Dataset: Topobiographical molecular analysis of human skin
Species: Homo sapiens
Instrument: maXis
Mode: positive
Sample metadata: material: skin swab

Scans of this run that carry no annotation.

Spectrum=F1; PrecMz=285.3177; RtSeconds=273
105.0329 [9]
106.0868 [16]
113.0614 [12]
123.0796 [6]
125.0994 [5]
132.0879 [5]
151.0761 [6]
151.1201 [7]
168.1400 [5]
171.1204 [6]
177.1519 [5]
178.0076 [6]
223.1306 [5]
238.9823 [6]
240.2313 [100]
241.2344 [38]
247.2090 [5]
249.0380 [6]
251.2002 [5]
267.1895 [5]
268.1440 [5]
283.1595 [6]
//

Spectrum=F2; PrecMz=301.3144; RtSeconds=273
113.0612 [5]
240.2321 [100]
241.2344 [16]
242.2392 [5]
//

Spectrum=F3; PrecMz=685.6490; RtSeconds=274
105.0350 [9]
117.0693 [7]
126.0999 [8]
183.1694 [12]
191.0723 [7]
240.2323 [100]
241.2373 [18]
242.2359 [12]
253.1272 [8]
261.1097 [7]
281.1380 [7]
284.1463 [8]
337.1880 [7]
343.2959 [58]
344.2992 [13]
345.1629 [8]
345.3489 [8]
370.2564 [7]
383.7282 [8]
417.9123 [7]
439.2620 [8]
455.2753 [8]
//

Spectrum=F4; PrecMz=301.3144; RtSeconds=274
93.0691 [5]
95.0998 [5]
121.0675 [5]
121.0988 [5]
123.0443 [5]
129.0641 [5]
133.1021 [5]
148.0175 [5]
195.9648 [5]
215.0587 [10]
219.2100 [5]
225.1099 [5]
240.2318 [100]
241.0685 [5]
241.2362 [13]
242.2315 [5]
247.2372 [5]
248.9973 [5]
254.2450 [5]
259.0929 [7]
274.1284 [5]
299.1876 [8]
//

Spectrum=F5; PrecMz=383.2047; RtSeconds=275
111.0858 [29]
121.1052 [29]
149.0619 [27]
155.0386 [27]
162.1058 [32]
205.1202 [33]
210.1191 [27]
215.0470 [27]
217.1571 [28]
219.1011 [29]
221.0595 [29]
221.1544 [28]
263.0828 [28]
266.0288 [33]
281.1447 [39]
289.9331 [27]
323.1440 [100]
339.1549 [28]
347.1970 [41]
380.2427 [32]
381.2265 [29]
381.2583 [29]
//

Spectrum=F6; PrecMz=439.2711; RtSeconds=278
110.0655 [82]
111.0795 [79]
117.0930 [75]
120.1570 [89]
123.0509 [75]
125.0950 [96]
135.0798 [100]
144.0271 [75]
183.0967 [79]
219.1040 [82]
243.0690 [79]
255.1175 [89]
296.1032 [86]
321.1624 [89]
330.1678 [82]
330.2003 [89]
344.1970 [79]
363.1862 [89]
369.2470 [96]
406.2687 [79]
429.2464 [96]
437.2372 [89]
//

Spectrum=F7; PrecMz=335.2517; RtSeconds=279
105.0357 [85]
106.0358 [23]
107.0537 [24]
114.0558 [37]
125.0928 [23]
147.0794 [24]
149.0608 [76]
150.0622 [100]
151.0622 [45]
159.9966 [22]
199.0103 [26]
205.1260 [24]
211.0771 [26]
228.0968 [24]
233.1450 [21]
243.1807 [25]
274.1054 [28]
277.0957 [23]
316.0664 [25]
323.1681 [26]
333.1736 [35]
333.2040 [33]
//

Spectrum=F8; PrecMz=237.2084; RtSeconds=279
105.0335 [37]
106.0378 [7]
107.0886 [7]
109.0999 [7]
119.0828 [8]
123.1171 [8]
145.0956 [7]
151.1094 [7]
156.0453 [9]
159.0674 [7]
163.0763 [100]
164.0759 [18]
167.0051 [10]
177.0911 [7]
186.1331 [7]
191.1383 [7]
191.1795 [7]
203.1461 [7]
204.0993 [8]
219.1423 [7]
219.1789 [12]
235.1011 [9]
//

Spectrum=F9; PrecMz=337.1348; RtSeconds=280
111.0879 [13]
129.1433 [12]
130.0509 [15]
163.0769 [12]
163.1175 [11]
176.0924 [15]
198.0746 [12]
200.9976 [10]
209.1204 [11]
225.0832 [19]
237.0715 [11]
275.1730 [12]
305.6663 [11]
316.2716 [11]
319.1598 [12]
319.1882 [19]
321.2259 [11]
322.1718 [12]
325.1297 [14]
326.1917 [12]
329.1501 [12]
335.2165 [100]
//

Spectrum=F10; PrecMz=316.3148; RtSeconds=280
105.0323 [25]
107.0866 [4]
114.0750 [6]
125.1151 [4]
126.0955 [6]
149.0591 [100]
150.0628 [18]
187.1626 [5]
209.0658 [6]
214.2112 [9]
217.1544 [5]
233.1876 [4]
241.1974 [4]
249.0664 [5]
261.1805 [7]
272.0619 [4]
272.1603 [4]
276.1402 [5]
279.1927 [5]
280.2646 [8]
295.1155 [4]
299.2799 [5]
//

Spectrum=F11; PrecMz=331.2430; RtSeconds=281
105.0339 [28]
107.0475 [5]
117.9076 [5]
119.9674 [5]
129.0935 [5]
149.0595 [100]
149.1347 [5]
150.0668 [11]
159.1251 [5]
171.1020 [10]
189.1133 [6]
203.0865 [5]
209.1606 [5]
225.0413 [5]
264.1416 [6]
266.2461 [5]
275.0706 [6]
275.2058 [6]
277.2214 [7]
297.1887 [5]
298.2110 [5]
316.2770 [11]
//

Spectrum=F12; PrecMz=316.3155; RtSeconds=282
105.0336 [8]
149.0605 [38]
150.0625 [4]
197.1914 [8]
214.2159 [8]
250.2550 [18]
251.2542 [4]
263.2394 [5]
278.2484 [5]
280.2633 [100]
281.2674 [18]
282.2682 [5]
298.2743 [12]
//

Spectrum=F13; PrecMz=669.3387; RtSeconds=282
105.0720 [67]
129.0689 [71]
143.0852 [76]
180.0907 [55]
185.1308 [59]
207.1125 [51]
213.1357 [51]
227.1426 [88]
228.1315 [55]
280.2630 [63]
298.2625 [55]
309.1485 [59]
316.2819 [100]
318.1800 [51]
337.1609 [61]
367.2212 [51]
465.1103 [53]
489.2244 [51]
496.1491 [55]
513.5977 [57]
600.0339 [53]
609.2728 [57]
//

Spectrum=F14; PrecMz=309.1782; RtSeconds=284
103.0535 [38]
107.0476 [27]
115.0544 [33]
131.0877 [25]
133.0649 [34]
137.0573 [78]
147.0438 [73]
149.1348 [25]
162.0679 [76]
163.0734 [37]
165.0697 [27]
175.1492 [25]
185.0963 [37]
207.0794 [25]
229.0843 [39]
230.0867 [27]
235.0761 [52]
255.1045 [29]
267.0990 [59]
275.2023 [48]
277.1235 [100]
294.1258 [26]
//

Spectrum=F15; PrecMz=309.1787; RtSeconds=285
107.0475 [41]
131.0504 [57]
133.0646 [100]
137.0616 [51]
147.0418 [59]
149.0621 [48]
157.0983 [62]
161.0588 [51]
162.0678 [43]
165.0861 [46]
173.1003 [51]
185.0988 [51]
215.0239 [52]
229.0897 [56]
235.0728 [52]
249.1273 [48]
267.1044 [67]
277.1225 [54]
278.1163 [44]
289.1811 [42]
291.1926 [56]
307.1877 [68]
//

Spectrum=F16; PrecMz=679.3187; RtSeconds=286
110.1011 [4]
117.0673 [4]
125.0239 [5]
177.1309 [4]
201.0800 [5]
227.1221 [5]
247.1655 [4]
261.1082 [7]
267.1360 [4]
337.1055 [45]
338.1083 [11]
365.1349 [100]
366.1403 [28]
375.2313 [5]
383.1407 [5]
413.3123 [5]
481.5427 [4]
507.9636 [5]
561.5362 [4]
645.3430 [7]
677.3201 [7]
677.3837 [6]
//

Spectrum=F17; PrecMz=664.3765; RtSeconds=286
111.0438 [22]
127.0746 [10]
133.0851 [11]
155.0713 [100]
173.0785 [26]
189.1164 [9]
203.0810 [9]
227.1274 [15]
247.0843 [15]
349.2014 [12]
365.1443 [14]
407.2032 [11]
448.2777 [10]
501.2510 [9]
528.2591 [11]
627.3438 [12]
645.3510 [16]
649.3049 [93]
650.3140 [45]
651.3190 [14]
662.3787 [11]
664.3828 [12]
//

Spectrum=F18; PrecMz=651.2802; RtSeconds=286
95.0902 [5]
127.0748 [8]
155.0703 [19]
157.1177 [6]
173.0839 [11]
217.1063 [7]
237.1175 [5]
307.1278 [5]
308.1533 [5]
309.2816 [9]
315.1942 [6]
335.2193 [6]
337.1068 [87]
338.1077 [25]
339.1080 [7]
369.1748 [9]
505.2458 [6]
515.3705 [6]
573.3715 [6]
605.2830 [10]
648.4396 [7]
649.3068 [100]
//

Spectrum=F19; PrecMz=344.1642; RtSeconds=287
105.0332 [34]
127.0762 [6]
141.0207 [4]
145.0159 [6]
155.0694 [32]
163.0266 [8]
163.0750 [100]
164.0770 [14]
185.1282 [4]
206.0810 [4]
251.0800 [13]
254.2470 [7]
255.0455 [4]
261.1387 [4]
262.0938 [4]
273.0637 [14]
289.1653 [4]
289.2160 [9]
291.0718 [8]
292.1990 [6]
313.1466 [4]
327.2172 [5]
//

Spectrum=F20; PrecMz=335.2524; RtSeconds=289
105.0320 [87]
106.0336 [34]
135.1120 [31]
149.0606 [55]
150.0644 [77]
153.0422 [32]
183.1019 [34]
201.1558 [32]
209.0712 [35]
211.9819 [32]
238.2696 [31]
239.0559 [36]
251.0845 [35]
255.1142 [32]
265.1667 [41]
273.2171 [31]
296.0551 [38]
314.6573 [38]
316.2886 [43]
326.1446 [36]
333.1579 [32]
333.2002 [100]
//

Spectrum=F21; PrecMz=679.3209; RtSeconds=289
131.0848 [4]
175.1042 [4]
181.1139 [5]
198.0912 [4]
211.1491 [5]
213.1182 [7]
288.2957 [4]
335.2171 [20]
336.2245 [8]
337.1036 [34]
338.1079 [8]
352.8858 [4]
365.1347 [100]
366.1365 [20]
496.1974 [4]
519.7887 [4]
537.1561 [4]
539.6057 [4]
//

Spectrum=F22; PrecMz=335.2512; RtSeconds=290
91.0641 [23]
120.0664 [22]
121.1024 [19]
123.0398 [20]
149.0593 [100]
150.0602 [44]
159.0823 [20]
183.0428 [21]
183.1423 [25]
201.0797 [23]
209.0080 [24]
221.2308 [24]
223.2403 [19]
239.1420 [24]
249.2293 [20]
250.2504 [24]
286.1335 [20]
298.2795 [20]
316.2852 [38]
333.1075 [21]
333.1628 [21]
333.2043 [56]
//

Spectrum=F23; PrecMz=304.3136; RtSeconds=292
111.1156 [23]
113.0579 [36]
117.0693 [24]
121.1003 [26]
123.0721 [25]
137.1024 [25]
167.1386 [26]
170.0843 [23]
171.1027 [24]
179.1394 [23]
181.0792 [25]
227.0620 [29]
230.0255 [23]
235.1053 [28]
235.9125 [28]
256.2637 [83]
258.1560 [27]
268.2647 [42]
269.2494 [33]
269.2742 [38]
286.2720 [100]
302.1758 [26]
//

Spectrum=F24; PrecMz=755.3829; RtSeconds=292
117.0714 [100]
128.0632 [52]
153.0683 [57]
155.0856 [61]
157.0997 [52]
167.0862 [93]
169.0972 [57]
180.0960 [52]
181.1029 [64]
181.1702 [59]
189.0713 [59]
206.1129 [64]
245.1190 [57]
253.1649 [82]
335.1647 [55]
411.9507 [55]
453.2920 [64]
455.2211 [55]
556.9889 [57]
614.3093 [66]
670.7704 [61]
753.3448 [73]
//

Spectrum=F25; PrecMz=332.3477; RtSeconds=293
95.0865 [8]
96.0950 [7]
105.0331 [49]
141.0883 [7]
142.0226 [8]
149.0602 [100]
149.1347 [8]
150.0622 [23]
151.0712 [7]
155.1057 [7]
199.1476 [6]
213.0573 [7]
219.1334 [6]
253.0733 [6]
278.2220 [7]
291.0547 [7]
292.2532 [8]
294.2814 [8]
296.2332 [6]
296.8460 [7]
303.1581 [7]
312.1726 [6]
//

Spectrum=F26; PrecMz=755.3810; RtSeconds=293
143.0901 [59]
167.0743 [68]
169.0993 [68]
183.1154 [66]
188.0583 [59]
195.1160 [100]
196.1214 [95]
197.1186 [59]
205.1229 [81]
295.1629 [63]
321.6826 [63]
335.1973 [63]
365.1378 [88]
383.1751 [66]
400.1125 [76]
445.2094 [71]
472.7303 [61]
474.2272 [61]
593.3655 [78]
614.2889 [81]
650.3720 [63]
752.3990 [78]
//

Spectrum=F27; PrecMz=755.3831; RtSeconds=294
105.0702 [53]
116.0626 [56]
128.0632 [60]
133.0631 [100]
143.0885 [82]
157.0991 [73]
169.1030 [76]
180.0912 [53]
184.1042 [53]
206.1294 [53]
209.1330 [58]
210.1422 [58]
247.1715 [53]
253.1607 [71]
263.1634 [91]
313.1851 [82]
395.1862 [69]
498.2549 [62]
576.7846 [60]
614.2930 [56]
753.2889 [64]
753.4371 [80]
//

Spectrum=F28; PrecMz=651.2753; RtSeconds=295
90.0652 [4]
95.0552 [5]
168.0962 [4]
191.0777 [5]
202.9505 [4]
216.0131 [4]
220.1175 [4]
241.0676 [5]
298.1732 [5]
333.2021 [5]
335.2176 [10]
337.1037 [100]
338.1106 [26]
353.2316 [5]
365.1343 [8]
423.2657 [5]
465.1575 [5]
490.1754 [5]
563.2707 [5]
649.3058 [7]
649.3434 [10]
649.3840 [10]
//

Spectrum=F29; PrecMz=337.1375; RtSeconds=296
99.0427 [19]
110.9517 [20]
125.0971 [29]
150.0587 [19]
169.0822 [23]
171.0995 [19]
177.0830 [19]
190.1225 [22]
195.1001 [18]
206.9952 [19]
209.0799 [21]
227.1907 [18]
243.2053 [18]
249.1320 [22]
251.1035 [20]
283.0948 [19]
299.2039 [19]
315.1620 [20]
317.1898 [20]
318.6553 [21]
321.2549 [19]
335.2165 [100]
//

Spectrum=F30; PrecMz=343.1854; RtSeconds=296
105.0331 [49]
106.0374 [6]
119.0849 [5]
125.0949 [5]
135.0820 [5]
143.0361 [5]
147.1190 [5]
155.0855 [5]
163.0760 [100]
164.0762 [35]
170.1568 [5]
175.0674 [5]
189.0357 [5]
217.1395 [6]
237.0314 [6]
240.2303 [12]
257.2463 [5]
287.1602 [5]
305.1732 [5]
307.1660 [6]
308.2994 [6]
309.2008 [5]
//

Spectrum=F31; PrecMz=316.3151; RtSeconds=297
105.0326 [18]
109.1019 [6]
111.0501 [4]
129.0618 [4]
149.0596 [100]
150.0639 [9]
189.1149 [8]
245.2279 [4]
262.2545 [7]
268.2660 [5]
280.2624 [15]
283.1908 [5]
298.2733 [27]
//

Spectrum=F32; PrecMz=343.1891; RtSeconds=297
105.0328 [34]
107.0392 [4]
109.0666 [5]
149.9199 [5]
151.1053 [4]
162.0880 [4]
163.0755 [100]
164.0774 [25]
171.1049 [4]
203.0382 [4]
237.0896 [5]
247.1027 [4]
305.1309 [4]
309.2039 [8]
312.0706 [4]
321.0945 [7]
327.2129 [4]
//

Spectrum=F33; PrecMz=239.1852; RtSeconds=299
99.0802 [5]
102.1131 [5]
105.0343 [48]
106.0377 [11]
111.0401 [5]
115.0601 [5]
127.1087 [5]
129.1272 [5]
133.0859 [5]
139.0718 [6]
145.0643 [6]
153.1283 [5]
163.0750 [100]
164.0778 [19]
181.1165 [5]
191.1050 [7]
191.1875 [6]
197.0794 [5]
205.0033 [5]
218.1014 [5]
221.1716 [6]
235.0002 [5]
//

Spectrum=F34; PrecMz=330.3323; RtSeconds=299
105.0333 [42]
106.0397 [7]
121.1024 [7]
123.1159 [8]
125.0615 [8]
145.0979 [6]
149.0595 [100]
155.1053 [7]
157.0875 [6]
173.1261 [6]
181.1299 [8]
189.1112 [10]
196.0481 [7]
251.9958 [7]
265.2670 [7]
273.1316 [8]
277.1053 [7]
277.2122 [13]
294.2748 [28]
295.1914 [7]
295.2858 [7]
296.2945 [7]
//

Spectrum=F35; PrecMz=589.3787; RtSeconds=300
125.0964 [27]
153.0902 [17]
213.1119 [41]
214.1151 [17]
227.1267 [72]
275.1563 [10]
383.2066 [50]
384.2082 [15]
385.2173 [11]
397.2225 [18]
398.2261 [14]
401.2183 [100]
402.2172 [17]
403.2175 [11]
415.2339 [56]
416.2379 [17]
535.2916 [12]
536.2813 [10]
553.3036 [60]
554.3056 [40]
571.3107 [57]
572.3133 [22]
//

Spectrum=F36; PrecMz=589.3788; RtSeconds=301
97.0995 [12]
107.0862 [15]
125.0960 [15]
153.0915 [11]
171.1028 [11]
213.1158 [26]
214.1155 [12]
227.1271 [49]
228.1351 [17]
383.2086 [32]
397.2191 [32]
401.2181 [100]
402.2169 [25]
415.2308 [34]
416.2372 [25]
535.2921 [18]
536.2961 [12]
553.2966 [71]
554.3004 [15]
571.3151 [70]
572.3154 [33]
573.3135 [12]
//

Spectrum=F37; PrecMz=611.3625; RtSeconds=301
111.0816 [58]
125.0994 [53]
135.0844 [53]
143.1052 [49]
157.1051 [49]
187.1471 [51]
251.0879 [60]
267.1569 [100]
270.9741 [51]
311.2320 [62]
312.9882 [49]
332.1687 [56]
375.1655 [49]
409.1189 [58]
427.2551 [82]
489.4626 [53]
491.2721 [56]
545.3064 [51]
555.6573 [56]
575.0051 [51]
590.3622 [53]
608.8372 [51]
//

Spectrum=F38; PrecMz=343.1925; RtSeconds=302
105.0327 [60]
106.0371 [10]
107.0372 [7]
135.0844 [7]
147.0829 [8]
162.9880 [6]
163.0758 [100]
164.0800 [22]
165.0734 [6]
165.0913 [7]
217.0781 [6]
224.8087 [6]
227.1244 [6]
231.0459 [6]
277.1122 [6]
277.1586 [7]
279.1946 [7]
280.1988 [7]
311.2221 [6]
325.1045 [6]
334.1646 [7]
341.1550 [6]
//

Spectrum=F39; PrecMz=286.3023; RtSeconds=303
96.9956 [5]
125.0594 [6]
133.1072 [6]
151.1274 [6]
165.0912 [5]
191.1107 [6]
191.1794 [5]
222.0775 [5]
223.1989 [6]
227.1099 [6]
227.1339 [5]
238.2512 [19]
240.2287 [6]
244.0992 [6]
247.0465 [6]
268.0300 [5]
268.2629 [100]
269.2665 [19]
270.1663 [5]
270.2545 [6]
271.0919 [6]
280.1454 [5]
//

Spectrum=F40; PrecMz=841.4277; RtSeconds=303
95.0513 [60]
117.0671 [84]
144.0867 [56]
147.0781 [67]
155.0920 [98]
181.1300 [67]
199.0775 [56]
206.1049 [58]
213.1270 [58]
221.1321 [80]
243.1341 [100]
243.8135 [64]
255.0826 [56]
279.1812 [96]
421.1976 [73]
541.2277 [64]
642.7084 [56]
670.3432 [56]
721.4181 [60]
781.3046 [67]
838.5164 [71]
839.3262 [73]
//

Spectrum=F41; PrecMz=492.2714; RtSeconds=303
105.0338 [30]
106.0337 [10]
117.0913 [43]
118.0960 [10]
149.0596 [100]
150.0610 [9]
163.0751 [9]
193.0852 [61]
201.1644 [8]
207.0611 [8]
211.0936 [16]
265.1087 [18]
266.1066 [20]
320.1371 [9]
341.1019 [45]
356.2217 [8]
370.1416 [9]
417.1607 [9]
423.1963 [9]
455.2711 [8]
475.2026 [12]
479.2022 [8]
//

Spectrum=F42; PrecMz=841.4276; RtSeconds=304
105.0708 [38]
121.0981 [49]
125.0594 [43]
131.0857 [88]
133.1021 [40]
143.0814 [62]
157.1010 [46]
169.1033 [49]
213.0980 [42]
213.1184 [62]
222.1383 [94]
279.1804 [74]
280.1758 [100]
298.6747 [42]
382.0787 [42]
421.1973 [91]
481.2177 [45]
482.2181 [43]
491.2368 [40]
541.2438 [65]
542.2395 [43]
601.2586 [42]
//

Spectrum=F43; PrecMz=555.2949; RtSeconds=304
94.0769 [42]
121.1025 [38]
125.0950 [51]
131.0860 [49]
145.1028 [49]
166.0916 [42]
181.1381 [42]
223.0950 [40]
255.1493 [40]
337.0984 [49]
347.1616 [42]
353.2224 [40]
435.2173 [40]
453.2837 [40]
495.2235 [48]
496.2385 [51]
519.3156 [46]
521.3541 [75]
523.3626 [49]
537.3394 [49]
541.2930 [58]
553.3156 [100]
//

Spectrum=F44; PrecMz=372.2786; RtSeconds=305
107.0824 [12]
109.0687 [12]
120.0807 [18]
125.9860 [14]
155.1005 [13]
192.0849 [14]
214.0801 [14]
253.0987 [14]
254.2456 [14]
263.9154 [18]
272.1077 [15]
287.0088 [14]
299.1215 [14]
328.1980 [27]
330.1859 [14]
332.0744 [14]
340.1830 [26]
341.1833 [15]
356.2111 [100]
357.2144 [29]
358.2359 [15]
370.2916 [14]
//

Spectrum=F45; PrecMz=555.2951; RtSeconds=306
111.0773 [36]
117.0688 [58]
131.0866 [55]
145.0994 [61]
202.0903 [44]
225.1426 [47]
227.1267 [79]
227.1577 [38]
245.1345 [73]
307.1868 [41]
337.0992 [55]
339.1217 [41]
376.2635 [36]
455.0714 [39]
495.2169 [100]
495.3210 [36]
496.2241 [73]
501.2992 [36]
521.3273 [38]
523.2985 [53]
539.3333 [39]
551.6197 [38]
//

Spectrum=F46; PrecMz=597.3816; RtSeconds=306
121.0696 [18]
125.0972 [51]
163.1046 [21]
181.1246 [20]
197.0125 [19]
201.1022 [19]
209.0799 [18]
211.0927 [29]
228.1244 [19]
241.0736 [19]
247.1214 [24]
254.2004 [21]
271.9271 [19]
362.2138 [19]
363.2352 [19]
383.1712 [26]
409.2191 [25]
410.2132 [20]
428.2293 [21]
563.3694 [27]
579.3082 [20]
595.3469 [100]
//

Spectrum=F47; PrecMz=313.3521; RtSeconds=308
91.0585 [8]
105.0326 [52]
106.0378 [7]
106.0869 [8]
117.0693 [8]
125.0994 [9]
137.0976 [7]
149.0597 [100]
150.0629 [13]
153.1383 [8]
173.0740 [7]
173.1132 [9]
193.0837 [8]
251.2013 [8]
257.1891 [7]
268.2622 [42]
269.2646 [15]
277.2281 [11]
279.2326 [16]
295.1085 [8]
295.2264 [12]
311.2254 [8]
//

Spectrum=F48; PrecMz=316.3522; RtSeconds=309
88.0763 [5]
91.9047 [8]
93.0749 [6]
105.0342 [29]
106.0803 [5]
149.0592 [100]
149.1323 [4]
150.0639 [4]
153.1309 [5]
223.1396 [6]
231.0339 [5]
233.2330 [6]
258.0379 [5]
261.2222 [5]
268.2649 [5]
269.2750 [5]
275.1630 [6]
281.2127 [8]
288.1350 [5]
301.1745 [5]
313.3189 [10]
314.3219 [14]
//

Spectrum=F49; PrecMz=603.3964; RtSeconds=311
97.1006 [5]
107.0845 [5]
125.0953 [13]
171.0986 [7]
189.1165 [7]
227.1284 [58]
228.1270 [7]
245.1399 [9]
261.1099 [7]
365.1362 [15]
366.1359 [8]
397.2238 [46]
398.2246 [15]
415.2328 [100]
416.2370 [32]
417.2357 [8]
549.3063 [6]
567.3185 [35]
568.3193 [13]
585.3257 [38]
586.3348 [16]
587.3233 [8]
//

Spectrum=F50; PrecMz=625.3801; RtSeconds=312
91.0490 [7]
102.0570 [9]
125.0661 [8]
211.0944 [18]
227.1259 [12]
239.0746 [8]
310.2301 [13]
337.1064 [100]
337.2357 [10]
338.1100 [28]
418.2504 [8]
419.2465 [11]
422.1868 [8]
437.1859 [8]
447.7262 [8]
478.8064 [8]
497.9844 [8]
514.2379 [8]
589.3435 [9]
615.2956 [9]
623.3276 [12]
623.3624 [10]
//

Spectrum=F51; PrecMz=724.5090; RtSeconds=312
93.0711 [8]
133.0930 [7]
144.0892 [9]
175.1097 [7]
179.0011 [7]
207.1355 [7]
210.0414 [8]
289.1416 [11]
302.1828 [9]
309.1765 [8]
334.1756 [7]
336.1848 [7]
378.2024 [9]
425.2316 [9]
437.1950 [100]
438.2016 [26]
439.2046 [17]
440.2049 [8]
533.2747 [10]
591.7496 [7]
669.4379 [7]
679.1955 [8]
//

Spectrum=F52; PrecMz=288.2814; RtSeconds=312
106.0865 [100]
107.0903 [8]
227.2005 [26]
270.2426 [15]
//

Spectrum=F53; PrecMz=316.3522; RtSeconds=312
97.0662 [5]
100.9993 [4]
105.0336 [27]
106.0851 [12]
109.0978 [5]
137.0976 [4]
148.9212 [5]
149.0600 [100]
149.0959 [4]
150.0627 [10]
151.0664 [4]
155.1080 [4]
219.0187 [5]
229.0708 [5]
230.1071 [4]
241.0893 [4]
243.2055 [4]
261.8203 [4]
267.1260 [5]
275.2059 [4]
281.0848 [5]
314.3164 [4]
//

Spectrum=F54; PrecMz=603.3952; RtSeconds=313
125.0960 [15]
153.0882 [11]
197.1179 [9]
227.1282 [25]
261.1121 [24]
262.1143 [20]
288.1654 [9]
365.1351 [100]
366.1411 [29]
367.1347 [17]
379.2316 [11]
397.2222 [29]
411.2330 [10]
415.2344 [47]
416.2314 [18]
429.2503 [14]
545.3530 [9]
567.3188 [20]
568.3107 [12]
585.3287 [9]
586.3358 [17]
601.3690 [13]
//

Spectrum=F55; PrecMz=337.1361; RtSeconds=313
95.0475 [6]
110.9999 [5]
142.0322 [6]
149.1372 [6]
151.1079 [7]
177.0064 [5]
182.9811 [8]
195.1002 [5]
226.1463 [7]
229.1640 [7]
250.0903 [7]
252.8395 [6]
267.1520 [5]
279.0917 [5]
285.2131 [5]
293.8224 [6]
305.1381 [5]
331.2237 [7]
335.2181 [100]
//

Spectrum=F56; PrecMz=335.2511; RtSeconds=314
106.0357 [67]
107.0392 [77]
131.0867 [90]
149.0617 [90]
151.0697 [63]
151.1176 [100]
172.0736 [90]
185.0712 [73]
195.0946 [70]
209.0627 [83]
214.1033 [70]
214.1790 [83]
239.0837 [77]
247.0902 [70]
258.1496 [73]
277.0790 [63]
277.2213 [63]
281.1879 [67]
294.2501 [83]
297.3189 [87]
308.9142 [87]
333.1993 [93]
//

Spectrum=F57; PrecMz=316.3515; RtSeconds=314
105.0338 [44]
106.0359 [7]
106.0847 [12]
111.0816 [6]
118.9700 [6]
119.0849 [8]
135.1167 [6]
137.0975 [6]
139.1045 [6]
149.0597 [100]
150.0646 [22]
163.0765 [15]
165.1295 [13]
176.0791 [6]
209.0484 [6]
229.0706 [7]
243.2103 [11]
245.2155 [6]
269.2650 [9]
279.2326 [15]
281.2141 [10]
301.1825 [7]
//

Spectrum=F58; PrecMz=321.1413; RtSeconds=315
104.0612 [20]
105.0737 [23]
134.0672 [21]
145.1171 [21]
151.0747 [54]
159.1200 [21]
176.0837 [100]
177.0918 [26]
182.0731 [23]
183.1182 [20]
189.0603 [22]
203.1102 [30]
221.1127 [26]
227.1728 [20]
259.1766 [37]
260.1500 [23]
274.0954 [21]
282.1823 [23]
289.1245 [22]
303.2328 [51]
305.1719 [30]
317.2480 [21]
//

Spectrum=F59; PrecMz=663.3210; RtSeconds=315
163.0709 [7]
200.1252 [7]
211.1054 [6]
217.1220 [7]
226.0983 [6]
256.0456 [6]
277.1585 [7]
303.1088 [7]
313.2168 [6]
319.8525 [6]
321.1096 [100]
321.2008 [15]
322.1102 [32]
323.1161 [6]
335.1574 [7]
355.2392 [8]
365.1350 [63]
366.1380 [23]
545.2784 [7]
584.0267 [7]
660.3861 [7]
661.3981 [14]
//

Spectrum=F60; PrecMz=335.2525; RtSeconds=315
100.0802 [42]
105.0317 [47]
106.0380 [61]
107.0865 [47]
123.1149 [39]
126.0708 [47]
133.0883 [39]
147.0829 [37]
148.8653 [33]
149.0643 [81]
150.0613 [42]
179.1101 [37]
219.9730 [35]
227.0739 [37]
232.1351 [33]
289.1752 [35]
301.2088 [40]
315.1621 [33]
316.1900 [33]
316.2289 [33]
333.2041 [100]
333.3255 [33]
//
